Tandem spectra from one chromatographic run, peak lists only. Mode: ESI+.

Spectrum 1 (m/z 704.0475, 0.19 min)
<mzs>84.9585 214.9169 232.9264 234.9599 250.9384 344.8685 602.0236 644.0089 645.0126 685.9734</mzs>
<intensities>6 20 11 5 7 5 13 100 19 8</intensities>

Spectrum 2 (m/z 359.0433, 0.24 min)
<mzs>132.0023 146.0179 175.0444 189.0599 199.9898 204.0236 243.0319 255.0321 257.0470 269.0483 270.0503 301.0376 315.0511 359.0430</mzs>
<intensities>24 12 8 8 33 24 7 24 14 100 8 34 9 60</intensities>

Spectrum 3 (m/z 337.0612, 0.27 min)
<mzs>132.0018 138.0520 146.0173 175.0443 178.0073 203.0758 204.0235 217.0549 221.0501 233.0511 247.0641 261.0455 279.0553 337.0608</mzs>
<intensities>50 13 37 21 26 32 69 12 12 18 9 13 72 100</intensities>

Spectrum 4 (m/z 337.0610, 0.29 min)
<mzs>132.0017 146.0181 175.0439 178.0080 189.0589 203.0755 204.0230 217.0538 221.0490 233.0481 261.0442 279.0547 317.0555 337.0608</mzs>
<intensities>43 33 16 25 11 31 67 12 14 16 12 72 10 100</intensities>

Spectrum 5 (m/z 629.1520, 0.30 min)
<mzs>204.0232 315.0780 337.0611 338.0641 339.0648</mzs>
<intensities>3 10 100 11 3</intensities>

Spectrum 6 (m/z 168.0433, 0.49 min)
<mzs>77.0385 79.0548 84.9591 91.0534 93.0690 95.0483 102.0432 103.0534 104.0567 105.0436 118.0666 120.0797 121.0830</mzs>
<intensities>7 3 7 8 7 3 2 91 10 3 2 100 20</intensities>

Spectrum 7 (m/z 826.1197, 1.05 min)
<mzs>146.0570 188.0689 189.0733 205.0974 249.0608 622.0281 623.0339</mzs>
<intensities>2 34 5 14 8 100 14</intensities>

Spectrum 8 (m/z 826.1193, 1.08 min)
<mzs>188.0694 189.0745 205.0973 249.0596 540.0144 622.0284 623.0350</mzs>
<intensities>35 5 16 8 2 100 14</intensities>

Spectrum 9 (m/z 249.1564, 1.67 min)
<mzs>115.0515 117.0611 118.0642 119.0686 142.0656 143.0723 144.0800 145.0822 146.0588 147.0624 170.0585 188.0702 189.0739 249.1551</mzs>
<intensities>6 4 44 5 8 16 33 5 100 13 12 40 5 15</intensities>

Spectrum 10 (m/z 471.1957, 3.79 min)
<mzs>156.0732 188.9208 353.0890 435.2154 436.2238 471.1954</mzs>
<intensities>7 4 8 9 4 100</intensities>

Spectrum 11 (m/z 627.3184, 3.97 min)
<mzs>352.9951 569.3246 624.0319 625.0332 627.3212</mzs>
<intensities>3 6 28 5 100</intensities>

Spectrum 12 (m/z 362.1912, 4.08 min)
<mzs>359.2475 362.1906</mzs>
<intensities>20 100</intensities>

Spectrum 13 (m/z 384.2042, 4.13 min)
<mzs>174.0690 384.2029</mzs>
<intensities>9 100</intensities>

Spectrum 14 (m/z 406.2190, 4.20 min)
<mzs>188.9136 246.1855 403.2058 403.7073 406.2163</mzs>
<intensities>5 12 5 12 100</intensities>

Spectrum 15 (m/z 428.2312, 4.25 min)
<mzs>177.1124 425.2193 425.7206 428.2293</mzs>
<intensities>2 3 5 100</intensities>

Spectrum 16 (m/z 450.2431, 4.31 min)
<mzs>133.0836 288.1947 321.1206 447.2328 447.7350 448.2365 450.2439</mzs>
<intensities>1 2 2 9 2 2 100</intensities>

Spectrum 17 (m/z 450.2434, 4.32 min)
<mzs>447.7330 450.2433</mzs>
<intensities>5 100</intensities>

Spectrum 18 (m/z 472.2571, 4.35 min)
<mzs>89.0584 145.0116 290.2065 452.2671 469.2484 472.2565</mzs>
<intensities>1 1 2 2 4 100</intensities>

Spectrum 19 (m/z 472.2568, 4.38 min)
<mzs>89.0579 469.2479 472.2528</mzs>
<intensities>6 6 100</intensities>

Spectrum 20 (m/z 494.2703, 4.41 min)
<mzs>89.0600 177.1088 320.1320 332.2191 350.2339 491.2628 491.7693 492.1635 492.3007 494.2687</mzs>
<intensities>2 1 1 1 1 3 1 1 2 100</intensities>

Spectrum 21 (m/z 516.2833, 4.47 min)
<mzs>89.0598 385.0447 513.2710 516.2836</mzs>
<intensities>5 4 4 100</intensities>

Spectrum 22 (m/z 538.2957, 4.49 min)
<mzs>89.0592 133.0851 535.2849 535.7837 536.3102 538.2956</mzs>
<intensities>1 2 2 1 1 100</intensities>

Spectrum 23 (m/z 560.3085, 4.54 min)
<mzs>387.2162 388.2103 557.3026 560.3075</mzs>
<intensities>5 3 2 100</intensities>

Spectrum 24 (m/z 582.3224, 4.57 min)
<mzs>133.0830 166.0912 176.0726 352.1073 580.3230 582.3222</mzs>
<intensities>2 2 5 2 2 100</intensities>

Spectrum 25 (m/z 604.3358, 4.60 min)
<mzs>177.1124 248.9896 299.1363 601.3192 601.8280 604.3356</mzs>
<intensities>2 2 3 5 2 100</intensities>

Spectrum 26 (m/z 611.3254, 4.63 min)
<mzs>133.0845 144.0760 611.3247</mzs>
<intensities>10 9 100</intensities>

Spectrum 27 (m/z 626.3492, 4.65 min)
<mzs>133.0849 393.9741 394.9780 414.9797 477.9934 478.9882 540.0034 541.0074 542.0148 559.0092 622.0257 623.0321 624.0330 626.3465</mzs>
<intensities>5 3 3 3 4 4 7 8 2 3 5 100 27 46</intensities>

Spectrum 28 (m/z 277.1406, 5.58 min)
<mzs>172.9499 173.0487 201.0448 202.0477 212.9460 219.0571 277.1405</mzs>
<intensities>5 8 100 7 5 33 17</intensities>

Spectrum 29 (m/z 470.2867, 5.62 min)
<mzs>209.0771 470.2881</mzs>
<intensities>4 100</intensities>

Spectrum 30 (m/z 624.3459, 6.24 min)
<mzs>255.2097 256.2127 273.2213 393.9713 455.9865 475.9957 477.9900 540.0064 558.0190 622.0291</mzs>
<intensities>9 3 3 3 2 2 4 11 4 100</intensities>

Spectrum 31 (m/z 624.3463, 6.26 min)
<mzs>255.2108 393.9720 455.9874 475.9922 477.9924 540.0064 558.0156 622.0290</mzs>
<intensities>7 3 2 3 5 14 5 100</intensities>

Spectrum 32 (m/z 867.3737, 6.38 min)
<mzs>158.9622 437.1947 453.1671 454.1714 455.1636 456.1735</mzs>
<intensities>5 9 100 31 15 3</intensities>

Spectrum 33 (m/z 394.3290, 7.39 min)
<mzs>309.1727 329.2004 394.3294</mzs>
<intensities>5 5 100</intensities>

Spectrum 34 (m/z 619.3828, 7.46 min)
<mzs>289.9461 329.9567 331.9514 351.9595 393.9734 413.9782 415.9755 439.3217 455.9888 475.9937 477.9890 540.0065 541.0128 558.0168</mzs>
<intensities>8 7 11 9 24 12 14 7 18 24 45 100 11 32</intensities>

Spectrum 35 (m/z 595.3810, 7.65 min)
<mzs>213.0538 593.3856 595.3801</mzs>
<intensities>5 4 100</intensities>

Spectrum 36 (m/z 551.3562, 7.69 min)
<mzs>550.6265 551.3562 551.6298</mzs>
<intensities>47 100 20</intensities>

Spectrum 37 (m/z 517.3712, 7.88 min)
<mzs>317.2071 343.2214 345.2344 515.3539 517.3704</mzs>
<intensities>12 8 5 5 100</intensities>

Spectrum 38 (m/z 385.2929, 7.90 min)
<mzs>97.0637 109.0988 297.2778 324.3242 339.2206 385.2920</mzs>
<intensities>5 5 6 13 3 100</intensities>

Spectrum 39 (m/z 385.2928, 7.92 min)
<mzs>297.2840 324.3229 337.2047 339.2289 355.2147 385.2932</mzs>
<intensities>4 12 5 4 5 100</intensities>

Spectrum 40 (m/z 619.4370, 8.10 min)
<mzs>289.9437 331.9543 354.9385 393.9690 413.9736 415.9703 455.9854 457.9782 475.9930 477.9879 540.0060 541.0069 558.0156 619.4379</mzs>
<intensities>7 11 6 12 12 9 12 7 11 31 98 8 27 100</intensities>

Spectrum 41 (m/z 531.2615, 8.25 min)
<mzs>123.0422 169.0806 273.1819 319.1043 361.2311 362.2415 375.1689 376.1685 529.3551 531.2617</mzs>
<intensities>1 1 1 1 3 1 3 1 1 100</intensities>

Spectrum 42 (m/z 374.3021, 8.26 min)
<mzs>80.9469 103.0544 103.9861 120.0816 166.0843 283.2664 374.3032</mzs>
<intensities>5 7 7 15 8 6 100</intensities>

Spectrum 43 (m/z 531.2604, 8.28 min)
<mzs>361.2346 375.1707 376.1717 431.2359 529.3546 531.2617</mzs>
<intensities>6 7 4 2 2 100</intensities>

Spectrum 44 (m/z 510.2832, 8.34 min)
<mzs>161.1303 339.2500 453.2157 510.2831</mzs>
<intensities>11 20 47 100</intensities>

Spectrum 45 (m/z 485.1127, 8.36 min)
<mzs>135.1177 171.1370 263.0454 264.0468 281.2492 319.1082 320.1133 371.2560 375.1708 376.1714 377.1754 431.2328 451.3042 485.1144</mzs>
<intensities>6 6 21 4 5 47 7 5 100 13 4 11 8 14</intensities>

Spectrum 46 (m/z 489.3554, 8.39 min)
<mzs>153.1238 263.0473 319.1090 320.1131 325.2561 371.2541 373.2362 375.1723 376.1738 393.1793 431.2295 451.3011 487.3438 489.3555</mzs>
<intensities>7 42 46 10 5 5 5 67 6 6 9 8 18 100</intensities>

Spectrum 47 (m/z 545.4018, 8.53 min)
<mzs>485.2630 507.2979 511.3460 543.3976 545.4011</mzs>
<intensities>4 5 4 5 100</intensities>

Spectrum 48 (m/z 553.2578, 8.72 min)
<mzs>298.3438 419.1849 550.6291 551.3539 551.6329 553.2578</mzs>
<intensities>3 5 100 3 51 66</intensities>

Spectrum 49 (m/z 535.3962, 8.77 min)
<mzs>109.1053 195.1391 208.8925 339.2500 340.2576 532.3625 533.3243 533.3800 535.4013</mzs>
<intensities>6 4 4 100 11 4 7 8 15</intensities>

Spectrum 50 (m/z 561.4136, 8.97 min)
<mzs>123.0399 140.0695 281.1718 282.2810 299.3066 301.2118 302.2127 310.3112 337.2353 339.2489 543.4062 559.4116 559.5186 561.4121</mzs>
<intensities>1 2 2 5 1 8 6 5 2 2 2 8 2 100</intensities>

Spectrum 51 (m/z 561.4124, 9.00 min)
<mzs>281.1722 281.2925 282.2790 283.1833 301.2155 302.2146 309.3272 310.3097 337.2303 339.2521 559.1330 559.4191 559.5072 561.4139</mzs>
<intensities>10 4 16 5 4 5 5 27 4 8 100 28 4 78</intensities>

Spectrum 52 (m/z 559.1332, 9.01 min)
<mzs>223.0619 281.1650 283.1852 301.2165 339.2492 340.2525 357.0580 358.0659 557.3774 559.1292</mzs>
<intensities>3 3 4 3 4 3 3 3 4 100</intensities>

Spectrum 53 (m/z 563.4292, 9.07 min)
<mzs>247.1648 281.2926 282.2791 299.3063 309.3228 310.3113 311.3136 327.3400 339.2505 340.2536 341.2598 561.1274 561.4121 563.4274</mzs>
<intensities>11 4 15 4 3 16 2 5 100 21 3 2 6 33</intensities>

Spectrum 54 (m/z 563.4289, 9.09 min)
<mzs>247.1667 248.1700 281.2984 282.2781 283.2813 299.3012 309.3278 310.3127 311.3140 327.3384 339.2510 340.2542 561.4252 563.4302</mzs>
<intensities>13 4 4 18 5 5 5 20 3 8 100 20 5 35</intensities>

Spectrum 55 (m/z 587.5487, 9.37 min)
<mzs>271.1482 299.1379 300.1436 301.1411 567.4073 587.5518</mzs>
<intensities>5 100 17 2 2 67</intensities>

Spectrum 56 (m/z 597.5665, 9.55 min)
<mzs>95.0825 121.1005 123.0444 125.0965 137.0555 139.1102 161.1301 209.0794 279.2314 391.3544 435.3425 559.4713 595.4391 597.5638</mzs>
<intensities>13 11 17 9 9 15 9 11 20 15 9 19 11 100</intensities>

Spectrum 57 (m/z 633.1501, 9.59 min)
<mzs>80.9471 163.0714 225.0568 281.0505 284.8123 299.0676 301.0592 355.0701 356.0733 357.0654 358.0744 631.4213 631.4558 633.1506</mzs>
<intensities>1 2 3 1 1 2 2 4 3 4 2 1 2 100</intensities>

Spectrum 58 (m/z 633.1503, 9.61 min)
<mzs>183.0643 184.8900 223.0646 311.3030 355.0697 356.0707 357.0688 631.4945 633.1489</mzs>
<intensities>4 3 5 5 4 5 5 3 100</intensities>

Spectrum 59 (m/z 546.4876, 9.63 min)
<mzs>108.0515 184.8868 197.0798 216.9240 298.3473 528.4698 543.4028 544.4131 546.4885</mzs>
<intensities>9 11 8 12 25 19 35 19 100</intensities>

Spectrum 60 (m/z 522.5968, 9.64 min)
<mzs>95.0855 123.1163 161.1340 164.9180 239.1572 270.3144 271.3226 298.3479 310.3106 503.4103 506.4285 519.3912 519.4498 522.6006</mzs>
<intensities>2 2 2 2 4 2 2 5 3 3 2 3 3 100</intensities>

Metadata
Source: Homo sapiens
MS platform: maXis
Preparation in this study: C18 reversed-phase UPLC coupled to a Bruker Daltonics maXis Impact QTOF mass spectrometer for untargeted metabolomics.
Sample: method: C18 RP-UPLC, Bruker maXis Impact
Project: ONR Fecal match - ONR Plasma match
